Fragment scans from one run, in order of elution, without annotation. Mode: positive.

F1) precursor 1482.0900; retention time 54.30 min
716.5505 61
734.6002 568
735.5897 773
736.5803 523
746.6737 486
747.6259 899
748.6660 999
749.6786 154
750.6703 54
760.6490 131
761.6577 155
762.6726 177
766.4880 93
917.4889 50
918.7815 48
919.7958 64
930.7859 91
1423.2167 190

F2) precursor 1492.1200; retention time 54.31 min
698.5206 38
734.6075 831
735.2316 35
748.6237 157
756.6007 101
757.6487 198
758.6139 999
759.5792 37
772.6955 144
917.6759 46
941.6978 59
1433.1702 57

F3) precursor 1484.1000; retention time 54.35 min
690.6264 51
716.7161 91
717.8690 76
718.6423 301
734.6196 545
735.7023 229
736.6648 227
737.7009 78
747.6488 112
748.6130 530
749.7045 600
750.7131 999
751.5945 48
764.7278 71
766.7930 254
768.6397 271
792.7399 51
1425.2203 109

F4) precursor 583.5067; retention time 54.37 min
135.1238 44
175.1729 40
187.1818 41
197.2442 46
201.2459 46
241.2421 45
261.2978 74
269.3049 263
271.2935 43
277.2137 73
279.2718 999
285.2007 189
287.2284 62
491.5880 192
509.6030 78
547.6283 40
565.5444 331
566.4507 61

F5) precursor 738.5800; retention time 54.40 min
125.0000 32
184.0734 999
185.0771 438
186.0778 499
187.0812 113

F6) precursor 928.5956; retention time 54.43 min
248.9893 214
258.8818 138
298.1417 155
455.3123 194
476.1816 214
486.3672 147
591.5303 173
629.7168 188
649.3668 188
664.6338 163
734.7013 362
745.6438 152
746.6398 226
781.5802 156
798.6013 142
869.7274 627
910.0367 138
910.8495 999

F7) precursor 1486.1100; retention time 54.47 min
676.8396 196
718.6057 960
721.0934 156
735.7607 427
736.6853 656
748.6879 208
749.7059 260
750.5900 757
751.7575 737
752.6533 999
756.7568 172
766.7080 268
768.6342 913
770.0900 175
901.7692 220
1113.9554 176
1119.2987 634
1122.9139 193

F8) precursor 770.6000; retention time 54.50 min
184.0055 999
184.9934 272
185.9967 98
629.5863 74
711.5380 111
727.5009 217

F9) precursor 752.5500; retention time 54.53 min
184.0033 181
184.9779 76
361.2249 189
362.3145 167
363.2724 144
364.2388 683
365.2411 999
366.2584 482
387.2357 237
388.3036 458
389.2892 392
390.2608 602
391.2568 928
392.2591 504
583.5198 86
611.4696 349
624.0565 117
734.5869 879

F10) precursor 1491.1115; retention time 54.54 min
146.9818 999
184.0733 409
198.0885 85
441.2353 40
478.3267 35
551.5031 280
552.5068 229
573.4847 631
574.4880 493
697.4764 548
698.4808 431
756.5509 365
757.5547 377
1155.4178 32
1298.6520 31

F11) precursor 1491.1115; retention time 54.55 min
573.5185 152
574.6284 108
697.5443 218
698.5353 173
748.6392 108
749.6583 96
756.6479 999
757.6062 960
758.3889 39

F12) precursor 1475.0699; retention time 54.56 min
681.4394 102
735.7327 250
736.7192 636
737.7328 627
738.7037 999
739.7910 674
740.7184 579
741.6470 415
742.8389 195
748.6958 147
749.6810 135
751.7784 154
756.7138 406
757.6324 293
768.6215 101
1355.9722 114
1416.2698 202
1457.4363 150

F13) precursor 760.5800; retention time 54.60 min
184.0578 999
185.0545 76
700.5446 176
701.5618 102

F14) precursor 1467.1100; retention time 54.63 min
732.0620 92
732.6827 999
733.6428 978
734.6335 824
735.6437 979
736.7499 54
746.6610 106
747.6519 139
748.7164 176
749.7180 125
915.7520 50
916.7203 111
917.8003 106
918.8203 164
919.7195 91
1407.5631 36
1408.2037 98

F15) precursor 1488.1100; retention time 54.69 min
694.7568 51
697.6202 113
703.8098 83
720.6830 42
736.7903 57
748.6399 136
749.7227 72
751.7716 43
753.6912 178
754.5566 397
756.6591 429
768.6627 104
784.7714 48
819.9514 40
1028.9508 39
1120.8246 999
1121.7041 354
1172.9595 52

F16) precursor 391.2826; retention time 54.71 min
113.1192 309
148.9675 904
166.9632 175
260.9326 182
279.1158 999
292.3560 195
293.2938 418
373.3507 42

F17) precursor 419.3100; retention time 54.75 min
85.1078 134
113.1267 31
125.0573 45
127.0835 499
141.1291 54
149.0395 119
162.9291 55
181.1043 31
261.2235 59
275.0689 999
283.3477 67
289.2029 41
293.1403 310
345.2918 31
383.4487 35
401.4248 93

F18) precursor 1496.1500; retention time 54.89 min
734.6554 563
735.6384 942
736.6411 520
748.6863 96
749.6587 122
750.7000 95
760.6509 568
761.6515 999
762.6173 599
763.2369 43
774.7986 73
775.6804 131
776.7442 97
918.7340 71
919.8153 52
944.7219 72
945.8059 51
1437.2407 119

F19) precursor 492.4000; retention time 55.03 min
149.0232 248
184.0732 999
205.8684 57
226.8149 60
311.3308 59
316.3618 63
360.8191 63
365.2924 61
416.8930 53
416.9212 52

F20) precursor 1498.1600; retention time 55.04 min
124.9999 45
184.0734 999
185.0771 210
186.0778 107

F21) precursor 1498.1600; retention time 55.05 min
734.6641 250
735.6969 750
736.6747 807
737.6466 643
738.7109 193
749.6450 117
750.6658 135
751.6509 91
760.6684 216
761.6805 724
762.6811 999
763.6760 829
764.6815 255
775.7451 79
776.7285 125
777.7528 103
945.7451 69
1439.3193 149

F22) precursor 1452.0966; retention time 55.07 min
692.6813 51
716.6776 51
717.5975 87
718.5853 999
732.6932 124
734.6058 569
735.5538 80
736.5363 35
748.6597 132
760.6498 91
901.7778 36
917.6884 77
1393.2018 47

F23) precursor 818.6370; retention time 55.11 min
184.0301 147
633.6451 92
677.5975 270
758.7063 31
759.6951 96
760.6250 999
761.3690 37
800.6783 33

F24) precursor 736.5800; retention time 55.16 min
184.0222 999
185.0212 285
186.0260 113

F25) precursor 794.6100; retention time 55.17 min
183.9720 296
651.6475 58
652.6498 158
653.5651 999

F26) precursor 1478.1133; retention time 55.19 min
718.6179 306
732.8375 54
734.5981 625
735.6672 47
743.9589 113
744.6771 999
748.6943 121
758.6976 149
760.6882 218
774.6680 60
917.6722 65
927.7205 31
1419.2759 108

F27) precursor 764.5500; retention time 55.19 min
184.0733 999
185.0770 368
186.0778 411
187.0813 99

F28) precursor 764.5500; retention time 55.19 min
184.0132 999
184.9904 459
185.9630 478
187.0138 102
187.9754 31
378.3364 100
379.2563 165
380.2685 77
385.3605 44
386.2852 67
623.5278 412
705.5990 86
721.5063 37
746.6683 67

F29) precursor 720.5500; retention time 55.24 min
184.0148 199
551.6050 321
577.6028 101
578.5916 145
579.5671 999
580.3762 61

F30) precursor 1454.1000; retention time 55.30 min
693.6427 82
694.6495 48
718.7161 148
719.6437 492
720.6504 714
733.0883 43
734.5791 999
735.6251 183
736.7241 94
748.6887 65
762.6476 60
774.6338 64
776.7018 85
819.7057 36
877.4645 58
903.5708 63
917.6226 37
1395.1332 128

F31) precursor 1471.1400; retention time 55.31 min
734.6069 421
735.6595 999
736.6375 960
737.6326 390
748.6127 62
749.6754 162
750.6519 131
751.6395 69
918.6794 46
919.7103 66
920.7734 42
1412.1479 65

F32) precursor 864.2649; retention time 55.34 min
100.0977 64
104.1071 459
146.9816 194
184.0732 999
185.0771 95
186.0786 74
237.0773 85
270.7927 58
285.0098 91
298.2912 55
355.0701 260
359.0312 83
429.0883 66
577.5210 95
599.5015 271
676.7877 56
723.4937 120
782.5685 86

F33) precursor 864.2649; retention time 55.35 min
184.0527 40
266.9327 62
280.9874 147
340.9828 89
355.0092 999
371.0593 200
429.0576 226
445.1390 277
503.0750 282
519.1665 75
577.0457 166
593.1105 39
782.5991 257
804.5576 48
814.3724 133
815.1984 863
829.2843 250
846.5504 94

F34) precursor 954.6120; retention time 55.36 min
327.1683 181
510.4400 180
698.5020 262
732.5156 214
734.7716 238
750.5837 566
760.7208 272
771.6937 230
806.1005 222
823.4575 241
872.6926 233
874.3691 220
894.7654 177
910.6748 284
922.9465 189
936.5054 999
937.1261 711
937.8501 234

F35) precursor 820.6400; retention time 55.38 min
184.0110 740
635.7263 42
651.5743 380
677.6062 81
678.6345 139
679.5807 999
749.6445 34
760.6451 43
761.5615 135
762.6172 372
802.5894 154

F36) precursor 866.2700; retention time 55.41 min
281.0537 108
355.1171 519
356.0916 338
357.0944 447
371.1180 105
372.1197 64
373.1356 105
429.0963 69
431.1137 111
445.1739 111
447.1727 121
503.2213 105
504.1453 86
505.1611 234
579.2135 130
816.3644 167
817.2214 999
831.2700 333

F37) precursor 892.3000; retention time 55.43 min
267.0560 66
281.0467 189
341.0315 121
355.1000 999
371.0935 181
429.1079 270
445.1138 225
503.1437 290
519.1632 87
577.0659 122
593.0568 32
814.1544 52
815.2349 474
829.2758 209

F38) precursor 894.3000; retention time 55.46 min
281.0204 291
341.1086 160
355.0042 999
356.0523 454
357.0770 807
371.1705 134
429.0876 138
431.1659 330
445.1609 151
446.1674 215
447.1675 518
503.0576 218
504.1861 169
505.1686 351
579.0951 208
816.5308 324
817.2279 737
831.3856 360

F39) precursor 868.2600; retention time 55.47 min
281.0759 122
355.1392 272
356.0603 246
357.1119 492
358.0944 207
359.1447 122
373.1636 102
431.1597 97
447.2028 117
449.2276 79
505.1989 86
506.1619 86
507.1893 121
581.1249 152
683.7578 74
818.1720 181
819.1666 999
833.2678 333

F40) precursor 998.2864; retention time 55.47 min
267.0023 46
281.0768 179
299.0257 32
325.0626 51
341.1107 157
355.0641 375
371.1735 180
415.1423 48
429.0952 762
429.7962 39
445.2008 173
503.1206 521
519.2935 49
593.0211 33
725.2202 101
947.1772 47
961.7076 68
963.1436 999

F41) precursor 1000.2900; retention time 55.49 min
281.0510 158
283.1738 60
341.0592 70
355.0500 179
356.1181 81
357.1548 96
371.2236 91
372.0136 77
429.1887 177
430.1548 133
431.2309 163
445.1137 70
446.2222 86
503.1312 215
504.2213 144
505.1402 201
964.6331 377
965.3658 999

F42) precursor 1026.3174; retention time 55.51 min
248.9740 51
265.0916 40
267.0475 165
281.0228 511
324.9692 87
341.0698 276
355.1117 563
371.0717 388
415.1039 59
429.0894 999
445.2298 282
503.0801 999
504.0801 37
519.2314 81
593.1646 105
725.1295 77
920.3671 36
963.1113 566

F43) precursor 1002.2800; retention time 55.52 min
282.1326 130
283.0469 92
284.0323 115
357.1613 172
371.2714 125
373.1411 65
429.1744 136
430.1838 162
431.2021 185
432.1338 180
433.1616 111
504.1742 92
505.1815 60
506.1844 214
507.2859 106
761.7263 77
965.8374 67
967.1219 999

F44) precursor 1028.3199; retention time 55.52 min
280.9723 519
282.0894 170
341.0413 382
341.9540 195
355.1635 577
356.1515 266
357.1642 202
371.0841 400
373.1409 243
429.1030 833
430.0667 588
431.1238 529
446.1891 277
503.1035 516
504.2495 496
505.2294 705
965.2290 999
1010.0723 233

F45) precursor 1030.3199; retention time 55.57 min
281.0384 418
282.1596 334
283.0703 388
342.0745 268
355.1012 538
356.0476 314
357.1397 382
373.1399 324
429.1576 472
430.3734 403
431.1399 541
432.1740 439
433.1198 324
503.1494 325
505.1128 427
506.1848 251
507.0981 364
967.3057 999

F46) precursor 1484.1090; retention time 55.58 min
496.4528 108
567.7342 146
709.0767 141
725.6215 113
734.3547 360
735.7275 593
738.6854 196
747.3087 105
750.3441 999
751.6014 458
766.6638 107
777.7203 179
835.6707 101
859.7928 92
885.5232 117
917.7383 145
918.8890 161
1426.1865 100

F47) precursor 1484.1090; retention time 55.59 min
567.5864 98
719.9787 110
734.7083 599
735.8640 199
736.7922 217
748.5933 332
749.6733 999
750.6956 251
752.7153 58
761.5492 102
763.8451 71
764.8781 248
766.6465 283
822.8691 71
931.8024 59
1231.7397 73
1425.1615 145
1467.1210 105

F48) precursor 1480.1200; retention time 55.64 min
719.7390 270
720.6290 856
734.7023 660
735.6311 231
736.4988 126
744.7446 143
745.6921 389
746.6904 645
748.7975 78
760.0609 77
760.7149 999
761.6725 300
762.6116 71
774.7549 104
929.8580 145
944.0111 70
1132.9095 77
1421.3024 132

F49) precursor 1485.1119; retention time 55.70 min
544.7217 228
570.6555 260
577.5073 582
578.6293 242
628.7567 566
651.6596 257
694.5858 325
718.6028 231
719.7493 240
750.5339 178
752.6383 280
761.9240 315
766.4927 310
768.6937 999
769.7383 505
934.8964 312
1417.0864 334
1428.3683 246

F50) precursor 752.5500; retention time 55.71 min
364.3101 155
365.2841 211
366.2958 106
387.3344 37
388.3553 123
389.3366 66
390.3097 78
391.3055 95
392.3012 70
611.6021 999
612.2361 42
734.6357 131

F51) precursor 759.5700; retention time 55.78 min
184.0097 999
185.0066 218
699.5898 50
700.6055 204

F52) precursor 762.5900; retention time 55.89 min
125.0000 32
184.0735 999
185.0772 245
186.0779 101

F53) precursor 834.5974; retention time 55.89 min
184.0032 999
355.0214 36
371.0475 42
429.0839 33
445.0978 40
649.5105 32
650.6018 49
773.6598 46
774.5662 389
775.5331 143

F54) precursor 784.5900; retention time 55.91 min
184.0338 368
599.6033 32
600.5707 145
601.5481 75
643.6489 38
723.6565 97
724.5790 999
725.5179 553

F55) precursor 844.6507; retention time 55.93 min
184.0553 155
588.3118 67
659.6672 655
661.7433 34
703.6974 999
784.5494 99
785.7148 175
786.7362 92
808.6493 33
826.6941 180

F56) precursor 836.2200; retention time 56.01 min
183.9990 999
185.0043 107
266.9943 98
341.0320 116
343.0599 100
355.0205 175
355.9714 104
357.0463 170
371.0746 283
372.0663 129
373.0807 184
429.0614 207
430.1042 112
431.1058 245
445.1073 243
446.1334 182
447.1326 349
651.5638 454

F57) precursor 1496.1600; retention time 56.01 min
734.6313 504
735.6437 999
736.6387 475
748.6661 80
749.6907 153
750.6371 64
760.6467 580
761.6539 983
762.6683 545
774.6718 68
775.6857 135
776.6272 73
918.7296 59
919.7620 40
944.7065 55
945.7075 48
1437.2386 110

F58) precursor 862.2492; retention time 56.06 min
184.0178 999
185.0058 124
267.0470 61
281.0745 114
341.0549 158
355.0849 175
371.1389 261
429.1180 232
445.1693 343
502.9054 53
655.5620 97
677.6755 154
760.6744 47
775.6443 72
801.7821 68
802.7659 123
843.6619 78
844.6332 97

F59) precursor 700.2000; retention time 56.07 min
207.0519 70
237.0329 999
311.0811 167
337.2947 42
355.0765 60
364.2581 161
385.1003 65
429.0962 44
682.5089 39

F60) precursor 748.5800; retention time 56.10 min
184.0328 999
364.2692 552
385.2735 238
607.6008 68
650.5945 54
705.5293 78
730.5988 105

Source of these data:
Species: Mus musculus
Acquired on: LTQ Orbitrap Velos
Preparation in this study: MPLEx chloroform/methanol extraction of homogenized lung; lipid (organic) phase analyzed by LC-MS/MS on LTQ Orbitrap Velos, positive mode.
Time: 2 days
Material: lung
Method: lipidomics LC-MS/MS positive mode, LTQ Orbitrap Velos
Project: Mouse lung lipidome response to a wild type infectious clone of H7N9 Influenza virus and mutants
